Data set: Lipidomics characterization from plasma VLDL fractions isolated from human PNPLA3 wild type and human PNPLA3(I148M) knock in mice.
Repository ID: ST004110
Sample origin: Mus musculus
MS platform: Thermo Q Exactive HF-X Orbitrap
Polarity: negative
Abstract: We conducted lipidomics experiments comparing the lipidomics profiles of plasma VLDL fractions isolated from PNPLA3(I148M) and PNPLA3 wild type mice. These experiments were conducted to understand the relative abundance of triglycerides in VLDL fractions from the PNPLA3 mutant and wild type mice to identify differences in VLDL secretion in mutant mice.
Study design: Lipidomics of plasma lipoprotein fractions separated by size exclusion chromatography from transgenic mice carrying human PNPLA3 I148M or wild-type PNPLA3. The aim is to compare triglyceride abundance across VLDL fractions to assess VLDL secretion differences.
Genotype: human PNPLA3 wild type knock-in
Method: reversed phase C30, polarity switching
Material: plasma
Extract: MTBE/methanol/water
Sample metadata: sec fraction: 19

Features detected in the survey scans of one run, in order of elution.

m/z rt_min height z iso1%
1024.8894 14.59 1.2e5 - -
506.8731 14.59 1.0e5 - -
522.9113 14.59 1.0e5 - -
556.8722 14.59 9.6e4 - -
239.0672 14.59 9.3e4 - -
1005.8836 14.59 9.1e4 - -
844.6060 14.59 9.0e4 - -
569.5156 14.59 8.9e4 - -
415.9252 14.59 8.1e4 - -
1110.8807 14.60 3.1e5 - -
249.0234 14.60 1.8e5 - -
772.9593 14.60 1.6e5 - -
288.9365 14.60 1.0e5 - -
287.0697 14.61 8.6e4 - -
313.0467 14.63 1.2e5 - -
362.9415 14.63 1.1e5 - -
472.9126 14.63 8.5e4 - -
998.8746 14.64 1.7e5 - -
642.8082 14.64 9.2e4 - -
494.8532 14.64 8.3e4 - -
640.6266 14.66 1.7e5 1 51
799.6119 14.66 1.0e5 - -
757.6487 14.66 9.0e4 - -
288.1404 14.67 8.7e4 - -
224.8995 14.69 8.2e4 - -
249.1169 14.70 1.1e5 - -
524.5139 14.70 9.4e4 - -
202.9179 14.70 8.5e4 - -
358.0864 14.72 9.7e4 - -
898.5818 14.73 2.8e5 1 56
455.1522 14.73 1.0e5 - -
247.7950 14.75 1.1e5 - -
300.0816 14.75 1.0e5 - -
414.1252 14.75 9.9e4 - -
658.8209 14.75 9.1e4 - -
248.9365 14.76 1.9e5 - -
770.5735 14.76 1.2e5 - -
840.9477 14.76 1.0e5 - -
451.4164 14.76 8.4e4 - -
966.5686 14.78 9.6e4 - -
479.4481 14.78 8.2e4 - -
304.9146 14.79 1.5e5 - -
833.6035 14.79 1.5e5 - -
248.9495 14.80 3.1e5 - -
595.5687 14.80 9.2e4 - -
593.5277 14.82 1.4e5 - -
590.8984 14.83 1.1e5 - -
647.4679 14.83 1.0e5 - -
579.5738 14.83 8.3e4 - -
498.7856 14.85 2.8e5 - -
356.9014 14.85 2.0e5 - -
249.0146 14.87 1.4e5 - -
843.5948 14.87 1.0e5 - -
602.8540 14.88 9.9e4 - -
284.9429 14.88 9.9e4 - -
1866.9407 14.91 8.7e4 - -
212.9650 14.91 8.3e4 - -
758.9421 14.91 8.2e4 - -
248.8270 14.92 1.4e5 - -
243.0606 14.92 1.1e5 - -
621.5585 14.92 9.2e4 - -
743.5961 14.92 9.1e4 - -
232.9320 14.92 8.9e4 - -
372.1275 14.92 8.5e4 - -
249.9640 14.94 1.9e5 - -
248.9325 14.97 8.6e4 - -
859.5891 14.98 1.3e5 - -
213.9104 14.98 9.6e4 - -
720.5902 14.98 8.7e4 - -
231.0482 14.98 8.6e4 - -
278.1112 15.00 8.2e4 - -
756.9460 15.01 1.2e5 - -
647.4664 15.01 9.2e4 - -
362.8762 15.03 1.8e5 - -
361.0827 15.03 1.0e5 - -
203.0207 15.04 1.3e5 - -
248.7308 15.07 1.5e5 - -
658.8201 15.07 9.6e4 - -
259.9362 15.08 2.0e5 - -
238.0080 15.08 1.4e5 - -
568.5403 15.08 8.1e4 - -
840.9464 15.10 1.0e5 - -
413.0908 15.10 1.0e5 - -
317.0968 15.12 1.1e5 - -
458.8946 15.12 9.5e4 - -
920.9513 15.12 9.1e4 - -
498.7849 15.16 2.8e5 - -
500.7859 15.16 2.4e5 - -
348.8701 15.16 2.2e5 - -
799.6103 15.16 8.9e4 - -
329.1584 15.16 8.6e4 - -
232.9322 15.17 1.3e5 - -
1008.9013 15.17 1.1e5 - -
213.9105 15.17 1.1e5 - -
1466.9694 15.19 1.0e5 - -
1096.8579 15.19 8.5e4 - -
357.1532 15.21 8.7e4 - -
774.5463 15.22 1.8e5 - -
466.9452 15.25 8.0e4 - -
700.5014 15.27 1.6e5 - -
514.8939 15.27 1.3e5 - -
313.0469 15.27 1.0e5 - -
413.0907 15.27 8.7e4 - -
346.9976 15.27 8.3e4 - -
249.9637 15.28 1.8e5 - -
300.0818 15.30 8.8e4 - -
758.9423 15.30 8.6e4 - -
576.8831 15.30 8.4e4 - -
471.9433 15.31 9.2e4 - -
859.5878 15.31 9.0e4 - -
843.5935 15.31 8.5e4 - -
346.8725 15.32 3.0e5 - -
493.4638 15.32 8.2e4 - -
579.5725 15.34 9.3e4 - -
249.0020 15.35 2.9e5 - -
699.4988 15.35 2.9e5 - -
352.8544 15.35 1.2e5 - -
280.0899 15.35 9.0e4 - -
216.1178 15.35 8.6e4 - -
514.9215 15.35 8.3e4 - -
224.8948 15.37 1.5e5 - -
248.7302 15.38 1.3e5 - -
375.0984 15.38 9.1e4 - -
584.5337 15.40 9.5e4 - -
827.5903 15.41 1.0e5 - -
361.0827 15.41 9.3e4 - -
285.9678 15.41 8.3e4 - -
249.9639 15.43 2.1e5 - -
772.9594 15.43 1.2e5 - -
329.1585 15.43 1.1e5 - -
638.8131 15.43 1.0e5 - -
1165.9874 15.44 8.8e4 - -
458.8949 15.44 8.5e4 - -
372.1274 15.46 9.2e4 - -
232.9321 15.47 8.9e4 - -
348.8699 15.49 2.2e5 - -
243.0606 15.50 1.1e5 - -
287.0699 15.50 8.3e4 - -
776.5615 15.52 1.7e5 1 56
754.5805 15.52 1.0e5 - -
455.1519 15.53 1.2e5 - -
213.9105 15.53 8.9e4 - -
396.8917 15.55 1.0e5 - -
602.8543 15.55 8.4e4 - -
590.8983 15.56 1.1e5 - -
247.7949 15.58 1.1e5 - -
357.1167 15.58 1.0e5 - -
288.1403 15.58 9.9e4 - -
284.9430 15.58 9.7e4 - -
280.0900 15.58 9.7e4 - -
248.8267 15.58 8.6e4 - -
352.8544 15.59 1.9e5 - -
237.0758 15.59 1.1e5 - -
208.0726 15.59 8.8e4 - -
209.9267 15.61 9.1e4 - -
362.9416 15.61 8.7e4 - -
737.5824 15.61 8.1e4 - -
514.9216 15.62 1.0e5 - -
750.5453 15.62 9.7e4 - -
1466.9699 15.62 8.6e4 - -
372.1275 15.64 1.0e5 - -
239.9029 15.64 9.8e4 - -
1366.9770 15.64 8.4e4 - -
534.9321 15.64 8.1e4 - -
346.8723 15.65 2.3e5 - -
248.9371 15.65 1.9e5 - -
642.8078 15.65 9.7e4 - -
1866.9407 15.66 8.3e4 - -
1055.8991 15.68 2.9e5 1 66
245.9891 15.68 1.2e5 - -
660.4703 15.68 1.0e5 - -
358.0864 15.70 1.1e5 - -
355.0870 15.71 1.1e5 - -
1633.9470 15.71 1.0e5 - -
411.3852 15.74 8.2e4 - -
612.5648 15.74 8.2e4 - -
466.9450 15.75 8.4e4 - -
1833.9344 15.77 1.7e5 - -
829.6449 15.77 1.5e5 1 60
569.5147 15.77 9.3e4 - -
361.0829 15.77 8.5e4 - -
224.8947 15.81 1.7e5 - -
456.8985 15.83 1.1e5 - -
843.5942 15.83 8.2e4 - -
1733.9423 15.84 1.8e5 - -
212.9880 15.84 8.5e4 - -
349.8754 15.86 1.5e5 - -
610.8430 15.86 1.2e5 - -
239.9029 15.86 1.0e5 - -
840.9458 15.86 9.9e4 - -
1007.8978 15.86 8.8e4 1 92
313.0466 15.86 8.4e4 - -
660.4709 15.87 9.4e4 - -
241.0950 15.87 8.1e4 - -
753.5775 15.89 2.0e5 - -
806.5934 15.89 1.6e5 - -
317.0968 15.89 1.1e5 - -
221.9996 15.89 9.1e4 - -
262.9899 15.89 8.2e4 - -
498.7854 15.90 1.8e5 - -
352.8544 15.90 1.4e5 - -
752.5615 15.90 1.2e5 - -
521.9157 15.90 9.9e4 - -
249.0019 15.92 2.9e5 - -
467.9483 15.92 8.3e4 - -
231.1103 15.93 9.7e4 - -
758.9430 15.96 1.0e5 - -
375.0982 15.96 9.2e4 - -
202.9288 15.96 8.8e4 - -
803.6303 15.96 8.6e4 - -
616.8717 15.99 8.7e4 - -
743.5968 16.01 1.7e5 - -
465.4318 16.01 1.4e5 - -
711.6069 16.01 9.6e4 - -
634.8823 16.01 8.4e4 - -
287.0698 16.01 8.2e4 - -
264.9345 16.01 8.1e4 - -
221.1544 16.02 8.4e4 - -
249.9639 16.04 2.8e5 - -
203.0601 16.04 1.4e5 - -
543.0283 16.04 1.1e5 - -
843.5942 16.04 9.5e4 - -
588.8362 16.04 9.0e4 - -
411.3855 16.04 8.6e4 - -
677.5463 16.05 2.1e5 - -
640.8108 16.05 1.2e5 - -
529.4737 16.05 1.1e5 - -
553.5024 16.05 1.1e5 - -
612.5648 16.05 1.1e5 - -
386.1302 16.05 8.9e4 - -
542.4867 16.05 8.7e4 - -
609.5594 16.08 3.0e5 - -
526.4934 16.08 1.1e5 - -
472.9364 16.08 1.1e5 - -
300.0817 16.08 9.3e4 - -
288.9364 16.08 8.7e4 - -
250.1603 16.09 1.1e5 - -
280.0901 16.09 1.1e5 - -
399.9601 16.09 9.8e4 - -
852.9643 16.09 9.4e4 - -
342.0537 16.09 9.0e4 - -
248.7305 16.11 2.0e5 - -
642.8081 16.11 1.0e5 - -
372.1273 16.11 8.0e4 - -
250.9808 16.14 1.4e5 - -
216.1179 16.14 1.0e5 - -
757.6483 16.14 8.2e4 - -
369.1032 16.15 9.8e4 - -
678.5498 16.15 8.3e4 - -
266.9104 16.15 8.3e4 - -
346.8724 16.17 2.5e5 - -
498.7851 16.17 2.3e5 - -
348.8702 16.17 1.7e5 - -
500.9069 16.17 1.1e5 - -
602.8545 16.17 8.4e4 - -
582.8823 16.18 1.0e5 - -
375.0238 16.18 8.6e4 - -
390.8713 16.18 8.4e4 - -
249.2195 16.20 9.3e4 - -
529.4723 16.20 8.4e4 - -
840.9458 16.21 1.0e5 - -
1466.9707 16.22 1.2e5 - -
616.8718 16.24 8.6e4 - -
385.9395 16.24 8.4e4 - -
521.4945 16.25 1.0e5 - -
534.9315 16.25 9.2e4 - -
232.9319 16.27 1.6e5 - -
202.9287 16.27 1.5e5 - -
610.5628 16.27 1.5e5 - -
829.6450 16.27 1.3e5 - -
239.9029 16.27 1.1e5 - -
288.9365 16.27 1.1e5 - -
859.5891 16.27 1.1e5 - -
209.9266 16.27 9.5e4 - -
285.9095 16.27 9.4e4 - -
793.6299 16.28 1.5e5 - -
218.0781 16.28 1.0e5 - -
920.9522 16.30 1.2e5 - -
414.1252 16.30 8.5e4 - -
358.0864 16.31 1.1e5 - -
593.5892 16.31 1.0e5 - -
649.5897 16.31 9.6e4 - -
466.9446 16.31 8.6e4 - -
249.0141 16.33 1.3e5 - -
556.8725 16.36 9.0e4 - -
540.9247 16.36 8.3e4 - -
250.1600 16.37 1.4e5 - -
317.0970 16.37 1.2e5 - -
247.7950 16.37 1.1e5 - -
216.1178 16.37 1.1e5 - -
375.0981 16.39 9.3e4 - -
294.1794 16.39 8.1e4 - -
248.8292 16.41 1.3e5 - -
243.0607 16.41 1.2e5 - -
616.8712 16.41 9.7e4 - -
1965.9263 16.41 8.4e4 - -
248.9494 16.43 3.2e5 - -
413.0908 16.43 9.4e4 - -
492.8565 16.43 9.2e4 - -
248.9374 16.44 1.4e5 - -
245.9891 16.44 1.1e5 - -
844.6637 16.44 1.0e5 - -
1633.9482 16.44 9.4e4 - -
758.9430 16.44 9.2e4 - -
224.8912 16.46 1.5e5 - -
843.6617 16.46 1.1e5 - -
777.6351 16.46 9.1e4 - -
581.5537 16.47 9.9e4 - -
542.4869 16.47 9.6e4 - -
526.4739 16.47 9.3e4 - -
428.9638 16.47 8.4e4 - -
640.5960 16.49 8.1e4 - -
352.8544 16.50 3.2e5 - -
348.8702 16.50 2.5e5 - -
249.1175 16.50 1.3e5 - -
479.4482 16.50 1.0e5 - -
375.0237 16.50 9.0e4 - -
844.9484 16.50 8.8e4 - -
602.8535 16.50 8.7e4 - -
576.8824 16.52 9.3e4 - -
239.9028 16.52 8.5e4 - -
224.8938 16.53 1.7e5 - -
646.5581 16.53 1.6e5 - -
710.6508 16.53 1.1e5 - -
264.9345 16.53 1.0e5 - -
342.0536 16.53 8.7e4 - -
607.6049 16.55 9.5e4 - -
920.9528 16.55 9.3e4 - -
362.9415 16.55 9.0e4 - -
372.1275 16.56 1.0e5 - -
313.0467 16.56 8.9e4 - -
668.8453 16.56 8.1e4 - -
647.5609 16.57 1.3e5 - -
514.9216 16.57 1.0e5 - -
843.5939 16.59 1.3e5 - -
507.4787 16.59 9.1e4 - -
385.9396 16.59 9.1e4 - -
1633.9497 16.60 8.9e4 - -
721.5864 16.60 8.5e4 - -
838.9488 16.62 1.7e5 - -
247.7947 16.63 1.2e5 - -
1866.9428 16.63 9.4e4 - -
586.8381 16.63 9.2e4 - -
248.9375 16.65 2.1e5 - -
355.0872 16.65 1.1e5 - -
498.4623 16.66 1.6e5 - -
248.7299 16.66 1.1e5 - -
1366.9780 16.66 8.6e4 - -
859.5890 16.68 1.1e5 - -
472.9130 16.69 8.1e4 - -
248.9453 16.71 3.0e5 - -
248.9494 16.71 2.7e5 - -
284.9429 16.72 8.1e4 - -
526.4741 16.74 1.0e5 - -
466.9448 16.74 9.9e4 - -
492.8562 16.74 8.0e4 - -
852.9645 16.76 8.8e4 - -
264.9345 16.76 8.3e4 - -
840.9468 16.78 1.1e5 - -
243.0606 16.78 9.9e4 - -
216.1180 16.79 1.1e5 - -
777.6349 16.79 8.9e4 - -
844.9480 16.79 8.2e4 - -
772.9590 16.81 1.3e5 - -
357.1532 16.81 1.2e5 - -
758.9431 16.81 9.5e4 - -
616.8721 16.81 9.3e4 - -
640.5962 16.81 9.2e4 - -
458.8950 16.82 1.3e5 - -
317.0968 16.82 1.1e5 - -
504.8764 16.82 8.2e4 - -
484.9553 16.84 1.4e5 - -
329.1587 16.84 1.1e5 - -
237.0758 16.84 1.1e5 - -
224.8937 16.85 1.4e5 - -
362.9416 16.85 1.1e5 - -
539.4681 16.85 1.0e5 - -
230.0416 16.85 8.7e4 - -
543.0275 16.85 8.0e4 - -
236.9300 16.87 1.8e5 - -
232.9321 16.87 1.5e5 - -
317.9658 16.87 1.1e5 - -
367.9074 16.87 1.1e5 - -
285.9096 16.87 9.5e4 - -
235.9193 16.87 9.2e4 - -
566.5606 16.88 1.1e5 - -
513.4802 16.88 9.1e4 - -
413.0909 16.90 1.3e5 - -
554.5258 16.91 9.4e4 - -
498.7864 16.92 3.2e5 - -
1633.9495 16.92 1.0e5 - -
301.5254 16.92 9.5e4 - -
804.5935 16.94 1.0e5 - -
492.8567 16.94 9.8e4 - -
1095.8549 16.94 8.6e4 - -
348.8702 16.95 1.2e5 - -
479.4479 16.97 1.2e5 - -
640.8107 16.97 8.9e4 - -
1007.8998 16.97 8.3e4 1 87
361.0829 16.98 1.0e5 - -
